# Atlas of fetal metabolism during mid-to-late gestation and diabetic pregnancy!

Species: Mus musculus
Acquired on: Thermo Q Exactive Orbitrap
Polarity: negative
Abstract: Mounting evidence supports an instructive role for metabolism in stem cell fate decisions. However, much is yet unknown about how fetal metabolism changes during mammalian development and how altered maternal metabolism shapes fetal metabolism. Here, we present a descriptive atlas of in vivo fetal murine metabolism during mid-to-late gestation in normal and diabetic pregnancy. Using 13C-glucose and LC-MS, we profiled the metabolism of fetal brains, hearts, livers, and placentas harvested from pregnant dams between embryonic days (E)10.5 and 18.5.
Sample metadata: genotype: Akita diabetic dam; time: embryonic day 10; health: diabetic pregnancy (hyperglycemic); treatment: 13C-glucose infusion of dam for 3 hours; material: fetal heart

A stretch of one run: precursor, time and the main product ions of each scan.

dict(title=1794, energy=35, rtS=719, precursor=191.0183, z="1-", data={85.0279: 26.6, 87.0072: 64.2, 111.0073: 100.0, 112.0106: 14.7, 121.0281: 22.3, 122.0554: 8.6, 129.0177: 10.0, 147.0060: 18.4, 164.9372: 12.9, 191.0179: 9.3})

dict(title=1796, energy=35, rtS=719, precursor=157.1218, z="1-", data={51.0077: 2.1, 74.9918: 4.4, 78.9574: 11.3, 90.9698: 79.7, 113.0590: 9.0, 115.9182: 2.7, 116.9267: 9.2, 138.9089: 3.8, 157.1219: 100.0})

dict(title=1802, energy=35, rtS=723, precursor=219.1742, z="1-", data={78.9575: 0.8, 219.1742: 100.0})

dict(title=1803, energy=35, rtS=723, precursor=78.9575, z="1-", data={62.9625: 0.9, 63.0615: 0.6, 78.9574: 100.0})

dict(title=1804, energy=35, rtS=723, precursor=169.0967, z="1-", data={125.0957: 27.6, 142.1211: 12.6, 169.0968: 100.0})

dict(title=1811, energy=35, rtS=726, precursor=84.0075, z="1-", data={51.8807: 90.2, 52.7818: 80.3, 62.3511: 94.7, 70.8099: 86.1, 77.1098: 100.0})

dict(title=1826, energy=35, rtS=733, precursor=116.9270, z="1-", data={60.9916: 2.2, 72.9681: 1.0, 73.0280: 2.7, 99.9241: 17.7, 116.9269: 100.0})

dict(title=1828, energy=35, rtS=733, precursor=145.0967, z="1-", data={56.9943: 4.7, 60.9915: 0.5, 83.0485: 0.9, 100.9244: 2.5, 101.0590: 1.6, 101.9226: 0.7, 102.0542: 0.6, 145.0966: 100.0})

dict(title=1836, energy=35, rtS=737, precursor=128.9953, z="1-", data={58.9923: 80.4, 68.9942: 79.6, 85.0279: 17.0, 128.9953: 100.0})

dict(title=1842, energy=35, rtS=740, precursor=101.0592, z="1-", data={56.9943: 100.0, 60.9916: 55.1, 99.0411: 3.9, 101.0591: 78.5})

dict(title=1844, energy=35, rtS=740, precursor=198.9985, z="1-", data={58.9923: 25.1, 67.0173: 17.4, 68.9942: 24.8, 78.9576: 9.7, 111.0071: 19.8, 128.9952: 100.0, 143.0809: 5.2, 146.9860: 15.7, 154.9969: 4.3, 180.9418: 4.7})

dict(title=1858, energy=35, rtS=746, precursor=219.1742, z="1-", data={69.0330: 0.7, 87.0434: 0.5, 99.9704: 0.5, 113.0227: 0.6, 131.0118: 1.9, 145.0967: 0.6, 145.9757: 0.7, 157.0124: 1.6, 215.0339: 1.7, 219.1742: 100.0})

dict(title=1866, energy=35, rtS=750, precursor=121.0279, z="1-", data={57.0508: 1.1, 93.0330: 10.1, 94.9914: 9.7, 108.0200: 3.3, 121.0279: 100.0})

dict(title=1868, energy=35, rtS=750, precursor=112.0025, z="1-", data={68.0126: 4.2, 68.9942: 20.9, 84.0074: 10.9, 112.0024: 100.0})

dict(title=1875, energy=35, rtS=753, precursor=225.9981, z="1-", data={94.0282: 66.4, 95.0231: 5.2, 110.0228: 9.2, 138.0179: 57.2, 138.0289: 11.9, 142.0460: 2.7, 150.1317: 2.8, 154.0129: 10.4, 182.0078: 100.0, 196.1563: 2.7})

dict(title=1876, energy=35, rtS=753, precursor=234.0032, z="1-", data={102.0333: 12.3, 119.0123: 2.6, 120.0438: 10.4, 145.9766: 2.1, 146.0231: 100.0})

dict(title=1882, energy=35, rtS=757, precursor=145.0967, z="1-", data={56.9943: 4.2, 60.9916: 0.6, 83.0486: 1.1, 100.9244: 2.1, 100.9840: 0.6, 101.0591: 1.3, 101.9221: 0.6, 102.0334: 0.8, 145.0966: 100.0})

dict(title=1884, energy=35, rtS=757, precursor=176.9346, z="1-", data={78.9575: 100.0, 83.0863: 9.0, 158.9238: 21.3})

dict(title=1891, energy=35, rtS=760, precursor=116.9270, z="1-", data={60.9916: 2.5, 72.9683: 1.4, 73.0280: 4.0, 99.9242: 17.0, 100.9243: 0.9, 116.9269: 100.0})

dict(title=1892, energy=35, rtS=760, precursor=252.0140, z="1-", data={68.8834: 2.7, 68.9316: 2.8, 120.0439: 44.2, 121.0279: 10.1, 125.1548: 3.1, 164.0336: 100.0, 168.0485: 3.9, 207.9932: 3.8, 208.0246: 5.2, 245.9105: 4.1})

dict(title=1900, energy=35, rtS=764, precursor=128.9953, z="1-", data={58.9923: 98.0, 68.9942: 76.6, 85.0279: 12.7, 86.0087: 6.4, 110.1053: 3.9, 128.9953: 100.0})

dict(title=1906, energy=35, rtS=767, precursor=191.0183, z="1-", data={85.0279: 23.4, 87.0071: 71.2, 100.0503: 10.2, 103.0286: 18.5, 111.0072: 100.0, 112.0101: 11.0, 150.0710: 10.9})

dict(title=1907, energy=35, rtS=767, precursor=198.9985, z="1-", data={58.9923: 24.8, 67.0173: 7.0, 67.0286: 14.6, 68.9941: 24.6, 78.9574: 6.7, 111.0071: 9.4, 111.0184: 9.4, 128.9952: 100.0, 146.9857: 16.4, 181.9709: 8.3})

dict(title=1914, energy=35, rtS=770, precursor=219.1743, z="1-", data={131.0120: 2.0, 157.0128: 0.8, 219.1742: 100.0})

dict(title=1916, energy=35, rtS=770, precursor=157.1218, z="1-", data={50.0466: 2.0, 78.9575: 12.2, 90.9697: 54.1, 113.0592: 7.1, 157.1219: 100.0})

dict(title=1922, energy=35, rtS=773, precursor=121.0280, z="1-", data={93.0329: 9.2, 94.9915: 12.8, 108.0201: 1.9, 121.0279: 100.0})

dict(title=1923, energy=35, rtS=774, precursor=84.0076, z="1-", data={59.0631: 100.0, 63.5174: 85.7, 63.8390: 85.4, 65.8120: 92.1, 66.8335: 88.2, 66.9262: 84.6, 84.0078: 87.5})

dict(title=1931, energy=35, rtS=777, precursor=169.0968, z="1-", data={71.0124: 13.4, 125.0956: 20.2, 169.0967: 100.0})

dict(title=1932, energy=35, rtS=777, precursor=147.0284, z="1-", data={84.0071: 39.8, 85.0279: 57.6, 87.0071: 79.5, 147.0281: 100.0})

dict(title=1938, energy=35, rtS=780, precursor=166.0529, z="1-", data={68.9942: 11.0, 78.9575: 1.0, 79.9557: 35.8, 80.9636: 2.8, 122.9653: 3.0, 140.9765: 0.7, 166.0528: 100.0})

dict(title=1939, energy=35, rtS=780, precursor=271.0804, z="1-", data={78.9575: 18.9, 96.9679: 100.0, 131.0811: 3.2})

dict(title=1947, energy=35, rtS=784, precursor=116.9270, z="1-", data={59.0122: 0.6, 60.9916: 4.6, 72.9681: 1.9, 73.0279: 8.5, 74.9923: 0.8, 99.0070: 0.7, 99.9242: 17.6, 100.9240: 0.7, 116.9269: 100.0})

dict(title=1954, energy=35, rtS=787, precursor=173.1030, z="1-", data={131.0810: 100.0, 132.0846: 3.4, 154.9585: 2.3, 156.0764: 3.0, 173.1028: 5.2})

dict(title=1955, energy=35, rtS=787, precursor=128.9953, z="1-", data={57.0330: 3.9, 58.9924: 68.2, 68.9942: 66.5, 83.0485: 3.4, 85.0278: 10.9, 86.0084: 3.7, 99.9276: 2.6, 128.9952: 100.0})

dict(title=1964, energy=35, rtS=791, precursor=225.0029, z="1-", data={86.0421: 4.2, 93.0330: 100.0, 110.0233: 6.6, 116.0390: 4.3, 137.0229: 20.2, 138.0181: 8.3, 163.0022: 12.2, 181.0127: 15.5, 198.9348: 54.4})

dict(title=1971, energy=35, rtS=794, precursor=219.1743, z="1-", data={131.0120: 0.8, 219.1742: 100.0})

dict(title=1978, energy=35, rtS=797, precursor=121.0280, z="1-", data={93.0329: 9.4, 94.9914: 16.2, 108.0198: 2.8, 121.0279: 100.0})

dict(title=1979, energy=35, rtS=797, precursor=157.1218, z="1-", data={59.8970: 2.0, 74.9922: 5.9, 78.9574: 9.2, 90.9698: 86.7, 113.0589: 8.6, 157.1218: 100.0})

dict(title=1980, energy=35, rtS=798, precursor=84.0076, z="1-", data={50.7994: 96.6, 56.8804: 95.3, 68.3683: 100.0})

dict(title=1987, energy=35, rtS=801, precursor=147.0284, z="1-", data={72.9917: 28.6, 87.0072: 84.3, 111.1441: 36.4, 147.0278: 100.0})

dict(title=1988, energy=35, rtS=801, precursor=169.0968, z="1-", data={78.9575: 10.3, 93.0026: 7.4, 125.0958: 16.4, 169.0969: 100.0})

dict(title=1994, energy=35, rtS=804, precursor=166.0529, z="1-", data={60.9914: 0.8, 68.9942: 10.3, 79.9558: 37.5, 79.9759: 0.8, 80.9638: 2.7, 122.9655: 3.8, 140.9764: 1.3, 166.0528: 100.0})

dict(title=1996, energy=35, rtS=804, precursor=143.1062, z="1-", data={76.9897: 8.9, 78.9985: 7.0, 99.0436: 5.2, 99.0797: 2.6, 99.9241: 100.0, 112.1297: 2.9, 131.8381: 3.0, 143.1060: 56.9})

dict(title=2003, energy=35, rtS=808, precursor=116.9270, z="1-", data={59.0123: 0.6, 60.9916: 8.2, 72.9682: 2.4, 73.0279: 8.5, 74.9925: 0.6, 99.0071: 0.7, 99.9242: 16.4, 100.9245: 0.7, 107.8666: 0.6, 116.9269: 100.0})

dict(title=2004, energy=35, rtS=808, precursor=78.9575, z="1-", data={60.9916: 1.4, 62.9168: 0.9, 64.9020: 1.0, 78.9575: 100.0})

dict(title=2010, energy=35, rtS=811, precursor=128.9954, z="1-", data={58.0535: 3.2, 58.9924: 82.8, 68.9942: 74.7, 85.0279: 11.8, 128.9953: 100.0})

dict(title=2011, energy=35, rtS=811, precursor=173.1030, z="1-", data={90.9700: 3.9, 131.0810: 100.0, 132.0845: 3.5, 154.9460: 10.8, 154.9585: 36.2, 155.9579: 3.0, 156.0761: 3.1, 173.1027: 3.9})

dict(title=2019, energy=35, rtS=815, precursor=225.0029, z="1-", data={87.0774: 2.6, 93.0330: 85.7, 119.0121: 2.8, 137.0228: 100.0, 153.0182: 2.3, 163.0022: 5.9, 177.1907: 2.2, 181.0126: 50.0, 198.9352: 40.4, 225.0027: 4.6})

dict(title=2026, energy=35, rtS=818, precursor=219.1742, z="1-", data={78.9573: 0.6, 219.1743: 100.0})

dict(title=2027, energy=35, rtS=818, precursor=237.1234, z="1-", data={59.0126: 2.8, 65.9785: 2.5, 78.9575: 6.8, 116.9269: 4.6, 121.0281: 4.7, 149.0236: 4.1, 166.0530: 27.5, 193.1333: 12.1, 219.9455: 3.0, 237.1233: 100.0})

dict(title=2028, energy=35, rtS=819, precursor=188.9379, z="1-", data={56.9943: 68.2, 59.9838: 12.6, 66.0817: 6.2, 114.9630: 10.5, 122.9648: 6.8, 148.9603: 12.9, 171.1179: 7.7, 173.7992: 7.2, 188.9376: 100.0})

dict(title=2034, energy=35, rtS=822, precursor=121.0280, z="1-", data={85.1102: 1.3, 93.0330: 8.9, 94.9914: 21.1, 108.0200: 3.4, 121.0279: 100.0})

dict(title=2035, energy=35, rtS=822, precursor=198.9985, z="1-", data={58.9923: 21.2, 68.9942: 25.8, 78.9575: 8.5, 128.9952: 100.0, 146.9858: 10.7, 154.9586: 3.6, 176.9404: 6.1, 180.9412: 3.2, 180.9551: 5.4})

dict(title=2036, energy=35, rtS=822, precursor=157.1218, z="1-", data={74.9923: 7.3, 78.9576: 9.7, 90.9698: 100.0, 113.0591: 6.3, 136.0865: 2.2, 157.1219: 78.9})

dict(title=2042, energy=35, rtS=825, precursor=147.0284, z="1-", data={85.0280: 62.6, 87.0073: 65.4, 103.9188: 49.5, 106.9422: 46.3, 120.0651: 50.6, 147.0282: 100.0})

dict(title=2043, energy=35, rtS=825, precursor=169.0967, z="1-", data={63.9322: 7.2, 65.8928: 6.7, 71.0124: 10.0, 112.9012: 7.5, 125.0958: 20.5, 169.0966: 100.0})

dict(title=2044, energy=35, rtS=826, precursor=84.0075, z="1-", data={60.3406: 84.8, 63.8501: 76.2, 77.8607: 85.9, 81.6696: 100.0})

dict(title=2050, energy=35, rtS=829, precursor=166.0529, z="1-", data={60.9915: 1.0, 68.9942: 11.4, 79.9557: 35.6, 80.9636: 3.5, 95.0234: 0.9, 122.9657: 3.8, 140.9764: 1.1, 166.0527: 100.0})

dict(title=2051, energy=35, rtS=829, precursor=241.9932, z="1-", data={66.0334: 100.0, 70.1007: 4.0, 89.9383: 3.5, 110.0233: 62.6, 154.0131: 54.6, 165.9885: 4.4, 191.7983: 3.9, 198.0045: 5.4, 198.1140: 4.3, 223.9544: 4.6})

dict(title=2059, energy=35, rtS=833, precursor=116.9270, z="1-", data={59.0124: 0.9, 60.9916: 8.2, 72.9682: 2.4, 73.0280: 8.8, 74.9922: 0.8, 87.0172: 0.5, 93.9811: 0.6, 99.9242: 17.2, 116.9270: 100.0})

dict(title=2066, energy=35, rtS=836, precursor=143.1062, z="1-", data={76.9899: 20.6, 78.9985: 5.4, 99.0435: 10.5, 99.9242: 92.7, 143.1060: 100.0})

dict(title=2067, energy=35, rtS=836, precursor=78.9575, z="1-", data={60.9916: 1.6, 78.9575: 100.0})

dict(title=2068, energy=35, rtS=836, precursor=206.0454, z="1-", data={74.9922: 5.7, 79.9557: 6.7, 118.0283: 7.9, 119.0235: 7.8, 133.8788: 2.3, 140.9645: 2.5, 152.9397: 2.7, 162.0179: 4.3, 166.0527: 100.0, 188.9381: 5.1})

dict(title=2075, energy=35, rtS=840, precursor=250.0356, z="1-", data={56.9813: 2.2, 78.9575: 4.8, 79.9556: 2.8, 118.0285: 8.5, 119.0234: 4.1, 166.0528: 100.0, 214.9250: 2.8})

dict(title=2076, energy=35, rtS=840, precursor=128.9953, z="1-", data={58.9924: 73.4, 68.9942: 59.2, 85.0279: 12.3, 105.9214: 2.9, 111.0432: 3.1, 128.9953: 100.0})

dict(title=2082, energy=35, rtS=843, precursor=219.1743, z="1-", data={78.9573: 0.6, 174.9805: 4.6, 219.1743: 100.0})

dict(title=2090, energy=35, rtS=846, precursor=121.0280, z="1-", data={93.0330: 11.8, 94.9914: 25.7, 108.0202: 2.0, 121.0279: 100.0})

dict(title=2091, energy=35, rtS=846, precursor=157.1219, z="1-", data={74.9921: 9.1, 78.9574: 14.7, 90.9698: 100.0, 99.0058: 2.0, 109.8729: 2.1, 113.0596: 5.6, 133.0164: 2.3, 157.1219: 92.2})

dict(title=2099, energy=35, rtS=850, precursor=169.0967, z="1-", data={57.0729: 6.0, 71.0122: 6.1, 78.9575: 9.8, 125.0957: 18.4, 142.1220: 10.4, 169.0968: 100.0})

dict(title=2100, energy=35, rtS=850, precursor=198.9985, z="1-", data={58.9924: 20.0, 68.9943: 25.6, 78.9574: 10.1, 128.9952: 100.0, 130.9911: 2.5, 146.9860: 15.6, 154.9582: 5.0, 176.9409: 3.6, 180.9411: 2.7, 180.9548: 5.8})

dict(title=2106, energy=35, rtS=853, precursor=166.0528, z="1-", data={60.9915: 1.2, 68.9942: 10.3, 79.9557: 36.0, 79.9758: 0.9, 80.9635: 2.8, 122.9658: 3.4, 140.9763: 2.0, 166.0527: 100.0})

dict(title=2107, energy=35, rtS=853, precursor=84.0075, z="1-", data={57.8689: 100.0, 62.6321: 95.1})

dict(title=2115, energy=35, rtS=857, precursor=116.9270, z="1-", data={59.0123: 2.3, 60.9917: 13.4, 72.9683: 5.1, 73.0280: 14.8, 74.9921: 1.7, 90.9701: 1.1, 99.0069: 1.3, 99.9242: 17.8, 114.1464: 0.9, 116.9269: 100.0})

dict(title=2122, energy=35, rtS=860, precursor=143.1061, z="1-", data={52.9482: 2.6, 53.9042: 2.2, 67.9454: 2.8, 76.9898: 13.0, 78.9985: 6.7, 99.0435: 6.4, 99.9242: 100.0, 122.8643: 3.4, 127.9045: 2.9, 143.1061: 56.2})

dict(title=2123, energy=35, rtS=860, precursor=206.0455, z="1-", data={56.9945: 3.1, 74.9922: 5.2, 79.9559: 6.1, 120.0914: 2.0, 140.9640: 2.7, 166.0528: 100.0, 188.0125: 2.2, 188.9384: 5.4})

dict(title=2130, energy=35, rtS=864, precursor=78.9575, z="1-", data={60.9916: 2.0, 69.8162: 1.1, 76.2361: 1.2, 78.9575: 100.0})

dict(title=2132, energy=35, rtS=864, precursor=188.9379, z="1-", data={56.9943: 59.5, 59.9836: 8.5, 114.9635: 15.3, 148.9608: 11.7, 162.9580: 7.2, 188.9379: 100.0})

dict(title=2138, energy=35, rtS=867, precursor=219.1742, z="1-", data={78.9575: 1.6, 219.1742: 100.0})

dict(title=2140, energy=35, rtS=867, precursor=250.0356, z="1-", data={60.9699: 2.1, 78.9577: 2.3, 118.0278: 4.6, 166.0528: 100.0, 187.9979: 2.2, 214.9259: 2.9})

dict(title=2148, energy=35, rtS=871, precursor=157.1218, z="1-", data={74.9923: 4.6, 78.9574: 13.6, 90.9455: 2.1, 90.9698: 100.0, 113.0590: 6.4, 133.0163: 2.2, 157.1219: 66.2})

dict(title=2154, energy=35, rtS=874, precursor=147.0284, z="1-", data={51.0274: 34.6, 85.0281: 84.5, 87.0072: 59.0, 124.1621: 41.1, 147.0286: 100.0})

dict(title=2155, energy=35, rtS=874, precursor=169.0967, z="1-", data={71.0124: 7.2, 78.9575: 7.0, 109.9716: 7.0, 125.0953: 12.5, 140.0702: 6.3, 141.0897: 9.6, 142.1222: 10.4, 169.0968: 100.0})

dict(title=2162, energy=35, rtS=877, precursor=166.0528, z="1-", data={60.9916: 1.0, 68.9942: 9.2, 79.9557: 39.2, 80.9637: 3.5, 122.9658: 3.7, 140.9762: 1.5, 166.0527: 100.0})

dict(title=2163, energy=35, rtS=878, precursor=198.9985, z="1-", data={58.9923: 22.1, 68.9942: 23.3, 78.9574: 9.9, 128.9952: 100.0, 132.9830: 2.0, 146.9860: 13.9, 154.9583: 6.6, 176.9402: 7.6, 180.9411: 2.7, 180.9550: 4.8})

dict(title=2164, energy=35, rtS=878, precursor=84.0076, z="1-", data={54.1525: 100.0})

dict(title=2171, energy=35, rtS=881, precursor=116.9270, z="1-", data={59.0121: 1.3, 60.9916: 10.3, 72.9682: 3.9, 73.0243: 1.3, 73.0279: 9.6, 74.9921: 0.8, 99.9242: 17.8, 99.9956: 0.9, 113.8554: 0.7, 116.9269: 100.0})

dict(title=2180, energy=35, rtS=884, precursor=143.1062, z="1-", data={76.9898: 22.7, 78.9985: 14.6, 91.0130: 5.0, 99.0436: 5.9, 99.9242: 100.0, 143.1062: 91.8})

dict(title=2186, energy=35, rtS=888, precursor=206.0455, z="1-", data={56.9943: 4.2, 74.9924: 4.4, 79.9560: 6.2, 140.9645: 3.6, 158.9748: 2.9, 162.9588: 2.6, 166.0528: 100.0, 167.0572: 2.6, 182.1444: 2.2, 188.9385: 6.0})

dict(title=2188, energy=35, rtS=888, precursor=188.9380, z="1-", data={56.9943: 63.1, 58.0493: 3.9, 72.0311: 4.4, 74.0442: 4.6, 114.9636: 9.7, 148.9601: 14.5, 162.9589: 6.3, 188.9376: 100.0})

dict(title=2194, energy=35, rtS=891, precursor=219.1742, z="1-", data={78.9575: 1.1, 219.1742: 100.0})

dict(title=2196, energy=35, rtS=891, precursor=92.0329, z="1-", data={56.8628: 7.0, 58.5915: 9.3, 61.7349: 8.5, 75.9888: 13.2, 80.6869: 7.5, 92.0330: 100.0})

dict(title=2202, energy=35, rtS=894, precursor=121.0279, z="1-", data={93.0330: 8.0, 94.9914: 35.4, 108.0199: 1.6, 109.8689: 1.3, 121.0279: 100.0})

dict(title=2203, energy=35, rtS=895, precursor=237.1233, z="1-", data={52.9903: 2.3, 78.9575: 10.1, 97.0648: 2.5, 145.8263: 2.9, 166.0529: 32.7, 178.9305: 2.5, 193.1331: 15.7, 218.9067: 4.0, 237.1233: 100.0})

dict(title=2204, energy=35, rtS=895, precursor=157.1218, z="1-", data={74.9921: 4.5, 78.9574: 10.6, 90.9698: 100.0, 113.0592: 5.7, 157.1219: 63.2})

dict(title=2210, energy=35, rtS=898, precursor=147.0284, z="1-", data={63.7942: 40.8, 69.2241: 35.7, 79.7970: 49.0, 81.3489: 37.9, 85.0278: 45.6, 87.0074: 52.1, 133.6441: 42.4, 147.0280: 100.0})

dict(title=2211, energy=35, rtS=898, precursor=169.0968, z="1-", data={58.9495: 6.4, 71.0123: 10.7, 78.9575: 9.5, 94.9915: 7.7, 117.1457: 7.0, 125.0957: 12.6, 140.0421: 6.1, 142.1214: 7.1, 169.0966: 100.0})

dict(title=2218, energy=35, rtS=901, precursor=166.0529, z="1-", data={60.9916: 1.4, 68.9942: 9.9, 79.9557: 35.7, 80.9636: 3.1, 122.9658: 3.5, 140.9762: 2.3, 166.0527: 100.0})

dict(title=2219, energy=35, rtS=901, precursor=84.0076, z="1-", data={59.5628: 100.0, 61.0027: 94.2, 63.9955: 87.1, 70.6426: 87.1, 75.2040: 93.2})

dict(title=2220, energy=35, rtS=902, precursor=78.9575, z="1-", data={60.1665: 1.1, 60.9914: 1.0, 72.4460: 1.2, 78.9575: 100.0})

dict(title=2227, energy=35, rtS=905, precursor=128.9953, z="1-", data={58.9924: 83.2, 68.9942: 70.4, 85.0277: 13.1, 111.0435: 5.4, 128.9953: 100.0})
